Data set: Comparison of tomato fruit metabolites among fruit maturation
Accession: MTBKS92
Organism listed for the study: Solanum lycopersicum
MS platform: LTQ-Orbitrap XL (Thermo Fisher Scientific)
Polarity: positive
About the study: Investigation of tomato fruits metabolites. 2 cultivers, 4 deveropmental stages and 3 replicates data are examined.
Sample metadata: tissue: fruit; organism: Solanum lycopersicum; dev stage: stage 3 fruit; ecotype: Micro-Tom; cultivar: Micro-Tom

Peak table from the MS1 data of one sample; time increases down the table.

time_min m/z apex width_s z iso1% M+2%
24.82 189.737 3.9e4 11 - - -
24.84 576.352 5.4e4 14 1 46 -
24.84 576.424 4.7e4 17 - - -
24.88 954.592 7.7e4 13 - - -
24.88 898.323 7.6e4 13 - - -
24.88 1272.287 5.6e4 12 - - -
24.88 442.280 4.1e4 12 - - -
24.90 1090.172 2.3e5 8 2 97 -
24.90 1090.532 2.3e5 11 1 44 -
24.90 1174.188 1.7e5 12 - - -
24.90 588.265 1.4e5 9 1 28 -
24.90 1018.098 1.0e5 9 1 50 -
24.90 1094.180 9.3e4 7 1 53 -
24.90 1092.963 7.7e4 15 1 64 -
24.90 1276.294 7.7e4 12 - - -
24.90 938.413 7.5e4 8 2 74 -
24.90 1277.794 7.3e4 9 - - -
24.90 898.381 6.9e4 12 - - -
24.90 1178.347 6.9e4 8 - - -
24.90 898.028 6.8e4 22 - - -
24.90 1090.031 6.6e4 13 - - -
24.90 953.904 5.9e4 11 - - -
24.90 1273.204 5.5e4 7 - - -
24.90 1093.177 5.5e4 17 - - -
24.90 1096.827 5.3e4 8 - - -
24.90 898.440 5.1e4 14 - - -
24.90 540.947 5.0e4 22 - - -
24.90 1274.875 5.0e4 8 - - -
24.90 848.248 4.9e4 7 - - -
24.90 577.897 4.8e4 10 - - -
24.90 954.717 4.6e4 12 - - -
24.90 1095.609 3.8e4 9 - - -
24.92 1017.763 3.2e5 8 1 26 -
24.92 1090.460 2.8e5 9 1 18 -
24.92 1090.318 2.6e5 9 - - -
24.92 1018.031 2.6e5 5 1 26 -
24.92 954.467 2.4e5 8 - - -
24.92 954.154 2.4e5 5 - - -
24.92 1090.245 2.3e5 11 - - -
24.92 1174.110 2.1e5 7 - - -
